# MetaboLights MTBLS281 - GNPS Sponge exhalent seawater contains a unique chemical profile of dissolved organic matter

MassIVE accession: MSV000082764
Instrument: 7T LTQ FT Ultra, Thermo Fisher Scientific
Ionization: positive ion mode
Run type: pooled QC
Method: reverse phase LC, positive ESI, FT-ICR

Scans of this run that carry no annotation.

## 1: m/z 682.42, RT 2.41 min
213.065 5
358.400 7
368.667 6
522.794 7
609.753 6
620.277 11
636.506 9
638.230 38
646.378 24
647.152 8
651.700 9
656.355 8
659.304 7
664.120 100
665.079 43
665.778 6
666.567 8
673.267 8

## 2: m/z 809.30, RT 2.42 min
356.247 7
561.287 10
606.332 8
630.738 8
634.456 8
670.595 7
703.156 11
728.871 10
733.652 9
734.728 10
740.370 12
765.099 14
773.082 33
777.396 17
782.811 9
790.320 7
791.180 100
792.164 32

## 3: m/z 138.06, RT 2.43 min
71.920 3
81.924 8
83.068 3
84.076 2
85.036 2
92.031 5
94.069 2
94.970 5
96.041 23
96.989 14
97.969 5
101.868 1
109.017 6
109.910 28
110.952 28
119.943 100
121.106 45
128.062 3

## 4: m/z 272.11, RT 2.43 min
142.155 3
156.071 4
169.070 56
181.052 3
184.005 4
210.154 4
211.120 4
212.054 9
213.072 18
226.026 18
228.080 82
230.085 63
236.170 5
244.183 3
253.137 6
254.067 100
255.016 9
263.207 3

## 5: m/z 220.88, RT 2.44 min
130.919 7
158.988 10
160.099 15
161.021 10
162.075 8
174.041 16
175.000 21
176.144 20
176.942 16
178.062 13
179.083 13
188.197 16
191.123 7
192.087 18
193.103 14
202.031 100
203.040 71
203.954 17

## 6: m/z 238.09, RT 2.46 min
102.067 2
146.026 3
147.001 8
152.025 4
166.024 3
176.105 24
178.166 6
179.032 8
180.177 8
187.061 4
192.080 7
193.022 2
194.017 7
196.164 3
202.109 5
210.043 4
220.044 100
221.116 9

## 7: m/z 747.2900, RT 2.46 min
495.109 8
532.097 7
550.260 6
600.889 6
621.626 9
637.183 7
638.998 7
653.432 7
664.960 11
666.803 10
685.217 8
703.180 8
704.312 7
710.789 16
729.138 100
730.077 25
737.771 8
738.828 12

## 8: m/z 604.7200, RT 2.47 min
393.115 6
396.984 5
434.952 5
515.024 6
542.130 16
543.146 14
550.060 7
550.920 8
558.255 9
560.162 32
561.197 20
568.240 15
569.024 20
569.557 6
572.199 8
586.057 100
586.995 98
588.289 11

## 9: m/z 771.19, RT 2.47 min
458.286 7
521.256 9
523.248 8
526.716 7
564.319 7
580.174 7
581.412 7
606.967 7
673.454 13
691.135 6
718.088 8
726.153 7
727.575 11
735.051 18
752.328 10
753.089 100
754.220 20
762.020 11

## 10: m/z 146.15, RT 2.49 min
71.959 2
73.960 2
85.946 100
99.954 4
128.085 82
128.894 2

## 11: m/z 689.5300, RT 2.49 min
258.210 7
335.294 7
468.093 9
486.300 7
569.461 6
599.211 7
601.251 12
617.199 7
625.998 9
627.260 10
644.199 8
645.218 21
646.195 10
653.211 20
657.708 8
671.104 100
672.081 36
679.424 7

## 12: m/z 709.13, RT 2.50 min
385.073 6
481.236 8
502.103 8
507.242 9
534.122 6
602.992 6
619.210 8
620.326 6
645.266 6
646.208 11
647.322 9
664.431 9
665.117 22
673.185 18
690.151 54
691.158 100
692.269 16
699.631 9

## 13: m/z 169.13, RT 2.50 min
72.050 6
95.021 5
108.917 18
110.901 57
112.906 5
122.943 19
124.032 5
125.049 9
125.992 24
127.007 27
128.012 6
139.053 5
141.058 12
141.980 10
144.080 9
150.932 100
151.942 60
160.191 9

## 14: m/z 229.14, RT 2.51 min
115.947 4
128.941 10
146.843 16
167.049 4
168.009 14
169.094 52
170.032 5
182.956 13
183.960 5
185.061 3
186.149 3
187.058 5
193.050 10
197.136 3
200.984 5
211.031 100
211.933 12
219.837 6

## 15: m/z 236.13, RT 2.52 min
145.906 4
149.980 4
152.083 5
162.045 4
163.195 5
174.093 8
176.044 22
176.956 6
178.086 4
180.073 4
190.087 19
190.996 8
192.145 14
200.075 6
206.142 5
208.078 11
218.012 100
219.079 10

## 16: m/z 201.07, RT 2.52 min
110.988 2
128.985 3
140.952 2
141.995 14
143.162 2
153.014 2
154.042 2
154.988 14
156.045 3
157.047 3
167.941 16
169.030 2
173.025 3
182.032 4
183.018 24
184.058 11
184.919 2
185.917 100

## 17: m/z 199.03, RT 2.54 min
68.881 17
81.005 19
82.907 34
85.940 13
92.859 17
96.923 33
106.997 16
111.083 15
120.922 16
127.983 12
139.023 40
152.926 19
157.942 14
163.181 22
179.988 16
181.029 100
181.936 18
190.111 13

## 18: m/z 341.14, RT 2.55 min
110.892 3
213.058 16
226.067 3
251.026 8
261.088 3
279.046 5
281.050 4
282.057 3
295.102 14
296.120 3
297.143 12
305.094 11
306.119 3
313.087 4
322.283 4
323.046 100
324.106 17
331.917 5

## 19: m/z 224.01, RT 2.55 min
109.964 5
136.048 5
137.903 6
149.988 6
163.071 5
164.098 10
165.110 9
166.002 7
177.049 13
178.042 34
179.068 8
180.006 18
181.162 9
195.095 6
196.140 8
205.022 55
206.050 100
206.947 15

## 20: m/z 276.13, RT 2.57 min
188.157 4
202.071 4
204.066 4
212.135 8
214.191 8
216.056 14
218.245 3
230.057 25
231.154 4
232.118 19
233.173 4
240.201 13
244.128 6
248.220 8
257.240 6
258.134 100
259.019 19
266.961 5

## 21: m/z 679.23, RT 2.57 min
393.017 7
438.792 12
590.281 9
592.094 10
599.429 10
615.195 9
616.006 7
617.457 14
618.763 8
634.332 11
635.183 25
636.567 20
643.108 22
644.254 10
660.195 20
661.115 100
661.863 29
669.640 13

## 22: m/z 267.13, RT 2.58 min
179.031 2
193.153 5
203.022 2
205.170 7
206.095 4
207.061 11
207.947 4
220.964 14
222.056 4
223.084 12
225.057 2
231.128 6
234.985 3
237.198 4
239.183 5
249.058 100
250.048 20
257.931 4

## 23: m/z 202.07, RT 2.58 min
115.024 6
124.010 6
126.015 6
142.034 27
142.890 13
156.021 23
159.095 6
166.045 11
169.032 11
170.075 9
174.106 13
178.953 5
184.052 100
185.074 29
186.009 23
186.986 78
187.951 5
192.976 6

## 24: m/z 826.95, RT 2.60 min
302.165 16
314.290 15
540.555 14
634.395 15
637.059 14
656.832 17
719.919 25
729.175 13
746.326 22
764.069 13
782.321 52
783.283 24
790.239 18
791.286 29
792.076 13
808.061 63
808.871 100
809.780 15

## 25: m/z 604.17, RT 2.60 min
490.267 5
491.134 8
524.109 5
527.264 5
529.777 6
541.209 9
542.221 9
543.118 8
558.181 8
559.210 12
560.146 31
567.380 8
568.233 26
569.059 15
585.201 10
586.177 100
587.102 33
595.695 9

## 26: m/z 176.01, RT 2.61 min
71.904 5
87.991 7
89.038 5
97.881 8
130.048 26
131.037 9
131.987 8
132.866 4
134.114 15
135.033 6
139.819 7
144.031 8
147.973 26
155.024 6
157.129 8
157.944 100
159.021 97
167.183 4

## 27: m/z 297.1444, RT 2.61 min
196.109 2
222.129 2
223.049 6
233.097 3
235.056 7
236.121 7
237.111 6
238.196 6
250.145 2
251.084 11
252.092 5
253.004 12
261.131 12
261.958 3
267.212 3
278.150 12
279.104 100
280.175 16

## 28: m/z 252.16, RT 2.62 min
151.979 5
166.051 12
176.158 6
177.073 5
179.988 25
190.010 9
192.106 40
193.150 4
194.085 13
206.041 18
208.102 31
210.047 5
215.991 9
219.995 4
224.072 11
234.095 100
235.160 14
242.874 5

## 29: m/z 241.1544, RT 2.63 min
83.922 4
128.003 8
153.975 7
155.072 3
167.057 6
179.187 4
180.001 3
181.153 6
195.028 23
196.123 23
197.085 6
205.099 7
209.099 4
211.125 4
213.051 7
223.033 100
224.015 12
232.137 4

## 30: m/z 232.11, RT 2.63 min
110.008 14
119.035 7
123.940 23
137.141 5
138.047 5
139.881 8
152.048 13
160.116 8
168.081 8
173.057 9
176.023 6
178.100 8
185.998 48
188.034 21
196.031 100
204.073 38
214.018 93
215.070 13

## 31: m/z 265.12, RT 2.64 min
162.073 4
179.057 12
189.047 4
190.974 5
203.107 9
204.202 6
205.034 16
206.123 8
219.011 22
220.039 7
220.986 21
229.145 9
230.228 5
235.278 7
237.019 8
247.003 100
248.015 21
256.269 5

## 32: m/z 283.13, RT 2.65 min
211.052 3
221.165 6
222.019 3
223.007 6
224.048 5
225.034 3
236.141 5
237.147 13
238.058 5
239.174 9
246.173 3
247.017 10
255.174 5
264.177 21
265.111 100
266.076 11
274.078 3
283.126 13

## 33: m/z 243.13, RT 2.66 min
116.115 6
139.974 9
171.213 7
179.059 4
181.085 4
182.210 20
183.020 11
184.104 6
185.130 5
187.055 4
197.058 27
198.197 9
199.100 6
207.138 10
215.098 16
224.078 13
225.052 100
226.029 18

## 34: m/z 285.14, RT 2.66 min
181.057 3
207.092 6
223.112 6
224.095 5
225.142 15
226.015 5
239.019 19
240.112 4
241.008 13
245.213 9
248.995 8
249.929 4
253.168 3
257.090 4
266.155 10
267.080 100
268.029 13
275.927 4

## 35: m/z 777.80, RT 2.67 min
380.157 13
431.075 13
451.927 14
585.635 11
589.358 12
592.403 11
654.309 19
696.238 15
696.851 17
715.243 11
733.219 14
734.441 22
741.124 35
742.060 16
742.972 12
745.141 11
759.237 100
760.054 60

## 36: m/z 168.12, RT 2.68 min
83.893 3
97.965 2
108.950 1
109.963 5
111.038 3
111.924 3
122.006 3
123.990 6
125.005 2
125.969 12
126.890 1
133.004 3
137.851 2
138.894 3
139.997 10
150.022 26
150.973 100
158.908 2

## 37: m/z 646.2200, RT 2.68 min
388.149 3
517.036 4
544.107 3
574.129 2
582.025 3
584.234 4
592.168 4
600.158 13
601.308 2
601.977 7
602.569 3
603.320 2
610.081 9
610.905 3
624.090 2
627.177 2
628.089 100
629.115 11

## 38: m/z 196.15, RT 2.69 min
110.000 5
126.036 4
135.078 3
136.118 4
138.120 4
150.023 15
150.954 6
151.892 8
152.996 9
153.923 9
154.998 4
160.057 5
161.074 4
168.060 9
178.003 100
178.980 20
180.869 4
187.001 5

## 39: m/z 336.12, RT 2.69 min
248.174 4
258.149 4
260.128 3
262.315 5
272.091 4
274.051 12
275.097 4
276.163 8
290.102 14
291.112 7
292.065 19
293.321 3
300.210 10
301.117 3
304.148 3
308.181 4
318.148 100
319.044 30

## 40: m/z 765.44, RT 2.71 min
389.250 9
410.343 11
443.266 9
509.848 11
558.100 11
560.910 12
611.996 11
685.203 16
703.405 10
704.138 10
707.530 21
721.247 19
722.109 20
725.113 12
729.032 20
730.344 14
747.273 100
748.160 28

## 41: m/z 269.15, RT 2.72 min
167.205 2
183.082 3
192.946 2
195.028 3
205.075 4
207.054 10
208.060 3
209.046 16
210.197 4
223.019 14
224.134 4
225.026 15
226.072 3
233.092 11
234.101 3
241.089 5
251.004 100
251.980 11

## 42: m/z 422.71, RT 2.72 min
342.879 3
360.099 11
361.074 6
362.096 6
363.017 9
376.018 11
377.184 16
378.111 20
379.180 16
386.157 14
387.066 17
387.969 4
391.090 3
394.112 5
395.325 4
404.085 100
405.028 77
406.042 8

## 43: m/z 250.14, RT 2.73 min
162.063 3
174.184 4
176.161 3
188.033 5
189.068 3
190.081 6
190.989 6
192.101 3
201.054 3
204.057 16
205.038 6
206.075 16
214.165 5
220.115 4
221.028 3
222.040 8
232.034 100
233.034 19

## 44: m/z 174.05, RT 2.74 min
97.920 6
99.032 4
114.067 10
116.040 3
125.039 8
128.050 11
129.098 3
129.846 4
132.014 11
132.957 4
138.007 5
142.023 48
145.077 3
145.950 14
155.057 3
156.012 100
157.028 16
165.143 5

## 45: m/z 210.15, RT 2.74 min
109.989 6
112.024 3
124.127 5
147.074 5
148.137 4
150.102 27
151.193 7
164.057 23
164.999 7
166.046 12
167.050 6
167.993 7
173.857 4
182.074 13
192.009 100
193.119 16
195.189 5
200.975 7

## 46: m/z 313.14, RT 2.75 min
172.050 2
233.225 2
249.038 5
251.164 7
253.162 8
254.223 2
260.176 2
267.042 13
268.003 2
269.084 17
270.027 2
277.146 10
278.036 4
283.073 3
285.146 4
295.081 100
295.994 21
303.726 2

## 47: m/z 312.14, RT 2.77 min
178.031 3
206.192 3
222.128 3
238.118 5
248.052 7
250.126 8
252.065 8
266.096 22
266.987 8
268.113 11
276.117 15
276.976 4
280.119 3
282.304 3
284.082 6
294.137 100
295.029 21
303.023 5

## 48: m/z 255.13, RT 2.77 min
180.133 3
181.062 4
191.098 4
192.934 6
194.197 7
195.003 10
196.140 8
208.249 6
209.083 16
210.095 9
211.006 12
218.122 3
219.060 7
225.112 3
227.072 7
236.150 27
237.080 100
238.022 14

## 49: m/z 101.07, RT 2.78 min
56.050 4
57.066 7
58.023 16
58.946 100
72.002 17
72.879 74
74.001 59
83.883 38
85.925 2

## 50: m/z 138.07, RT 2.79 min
79.945 1
94.070 7
94.950 4
96.013 15
96.920 4
110.034 16
110.999 18
114.953 1
119.943 31
120.994 100

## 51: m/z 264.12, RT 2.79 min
160.022 5
178.062 6
188.038 5
189.995 4
200.118 7
202.164 13
204.063 9
205.240 5
206.041 5
218.105 26
219.022 5
220.061 22
221.169 4
228.022 10
236.143 10
246.020 100
247.097 15
264.121 52

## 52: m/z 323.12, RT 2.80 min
233.130 2
245.058 2
251.151 2
259.222 5
261.116 8
263.162 5
264.136 2
277.114 12
278.150 4
279.087 15
287.061 8
288.003 3
293.152 3
295.060 5
304.105 3
305.098 100
306.103 16
314.191 2

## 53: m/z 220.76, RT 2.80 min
136.069 6
159.051 5
161.066 4
162.138 6
163.085 4
174.103 18
174.971 17
176.008 22
177.006 16
178.060 13
179.065 5
180.137 4
189.109 4
192.070 12
193.161 12
202.083 64
203.032 100
204.011 16

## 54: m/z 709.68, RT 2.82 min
505.488 8
532.388 9
581.445 8
616.355 12
620.576 8
633.279 8
647.022 9
648.339 11
656.488 16
665.007 37
667.185 9
673.169 19
674.374 15
677.990 7
691.112 95
692.172 100
693.266 23
700.128 12

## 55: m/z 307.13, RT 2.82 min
203.084 6
243.187 5
244.029 6
245.101 9
246.001 10
247.029 11
248.037 7
260.132 8
261.144 15
262.080 16
263.181 24
270.979 8
271.955 5
277.124 5
279.085 7
288.191 34
289.088 100
290.166 32

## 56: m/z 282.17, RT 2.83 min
138.062 4
152.046 5
180.120 5
194.066 3
208.087 4
210.034 5
218.188 3
220.149 9
221.067 3
222.003 10
223.038 3
236.111 18
237.081 4
238.097 18
246.014 7
254.066 9
264.027 100
265.092 13

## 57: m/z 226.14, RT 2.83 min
108.896 3
140.006 3
149.951 3
151.986 3
154.036 2
164.199 2
166.175 6
167.098 3
168.086 3
180.011 23
181.039 5
182.078 9
184.105 3
190.049 5
198.070 5
208.024 100
209.040 15
217.080 3

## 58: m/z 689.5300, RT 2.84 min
448.135 7
467.111 6
575.702 8
577.178 7
610.366 9
624.310 6
627.178 17
635.295 12
636.265 6
645.214 33
646.113 7
653.102 31
653.985 15
658.852 8
666.299 7
671.078 100
671.642 9
672.291 22

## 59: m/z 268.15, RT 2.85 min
182.062 8
190.184 6
194.036 13
196.067 3
204.172 5
206.110 7
208.013 25
208.988 5
212.076 4
222.042 20
223.056 7
224.066 18
226.111 4
232.096 12
240.164 5
250.140 100
251.023 13
259.210 3

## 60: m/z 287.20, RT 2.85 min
124.961 6
125.986 20
143.042 7
143.968 8
194.085 4
212.102 11
223.116 4
225.099 4
226.011 7
227.124 4
241.101 12
242.139 4
243.118 11
251.172 24
259.102 5
269.137 100
270.008 17
287.204 33

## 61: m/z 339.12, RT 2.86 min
249.109 2
259.029 2
275.145 3
276.098 2
277.033 6
278.233 2
279.154 5
293.060 11
294.065 4
295.095 10
303.118 12
304.042 3
309.210 3
311.274 2
320.226 5
321.057 100
322.006 17
329.918 2

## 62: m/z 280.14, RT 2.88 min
164.035 100
192.068 2
194.074 3
208.015 2
216.082 3
218.073 3
219.061 2
220.054 7
221.039 2
222.148 2
234.089 9
235.009 3
236.057 7
244.061 3
252.165 3
261.161 6
262.060 45
263.080 5

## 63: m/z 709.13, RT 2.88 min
467.269 6
504.915 6
547.370 10
559.234 6
603.316 7
606.143 6
616.494 10
629.160 7
645.231 8
649.415 18
663.193 16
664.277 9
665.296 20
672.949 10
673.628 8
690.216 23
691.104 100
692.173 6

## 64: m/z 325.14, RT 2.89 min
250.978 3
261.050 4
263.084 6
264.060 2
265.161 4
266.170 2
268.186 25
269.152 28
279.102 12
280.113 3
281.106 10
289.016 9
290.012 4
293.063 2
295.246 2
297.149 4
307.094 100
308.117 16

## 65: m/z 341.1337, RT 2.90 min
213.132 3
251.134 3
267.160 4
277.186 3
279.078 9
281.057 5
282.128 3
295.089 13
296.087 6
297.126 13
305.115 15
306.028 3
311.084 3
313.089 3
322.177 15
323.102 100
324.087 21
332.040 4

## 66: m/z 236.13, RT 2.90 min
159.077 3
162.071 4
164.024 5
172.106 4
174.042 7
176.031 15
177.013 5
177.988 5
190.146 17
190.978 5
192.137 25
193.112 4
193.980 6
199.951 5
208.044 7
218.019 100
219.075 20
221.122 5

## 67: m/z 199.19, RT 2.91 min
83.905 7
97.009 5
97.926 6
111.012 6
125.012 6
136.090 6
138.140 5
139.023 19
153.106 15
157.070 15
157.881 23
163.012 11
164.117 7
170.961 14
175.923 5
181.000 100
182.058 25
189.858 20

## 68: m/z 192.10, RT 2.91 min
122.021 3
128.943 2
132.111 3
132.984 4
134.128 3
145.918 23
146.968 4
147.988 3
149.042 5
149.964 12
150.853 4
155.864 4
164.130 32
174.076 100
175.091 8
176.106 5
176.938 8
183.142 7

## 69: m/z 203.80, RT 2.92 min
122.070 9
131.979 9
143.128 7
144.010 9
144.992 16
157.062 8
158.103 31
159.011 12
160.110 16
161.074 14
162.114 12
174.106 9
174.964 24
176.122 14
185.102 27
186.013 100
187.123 15
195.021 10

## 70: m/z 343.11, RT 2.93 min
253.069 3
263.015 3
279.067 3
280.177 2
281.029 6
282.032 4
283.181 4
296.101 2
297.082 12
298.113 5
299.085 15
307.133 14
307.952 2
315.324 3
324.114 9
325.073 100
326.035 24
333.939 3

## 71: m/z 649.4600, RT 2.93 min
343.908 6
518.202 7
560.151 5
584.802 5
587.178 9
587.947 6
590.229 5
596.154 6
598.636 5
603.941 8
605.218 23
606.163 15
612.888 13
614.143 6
631.101 100
632.000 45
639.940 8
640.748 5

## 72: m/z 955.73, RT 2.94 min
537.483 15
595.236 41
617.447 16
629.190 31
671.760 13
696.523 14
790.093 11
831.844 13
867.254 18
875.366 11
900.735 19
902.173 17
902.949 30
911.033 13
926.992 18
936.457 22
937.260 100
937.983 27

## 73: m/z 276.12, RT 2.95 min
188.102 5
202.045 9
212.172 7
214.193 6
215.117 6
216.114 19
217.218 13
218.204 7
230.046 29
230.956 6
232.128 21
233.074 6
240.005 13
248.138 12
257.124 14
258.021 100
259.053 29
260.111 5

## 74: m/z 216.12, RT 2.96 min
152.060 3
156.110 19
157.012 49
158.106 4
160.058 5
170.101 20
172.005 8
173.061 4
175.054 4
180.070 10
184.048 12
185.130 4
188.056 21
195.127 7
198.014 100
199.040 26
206.899 4
207.946 6
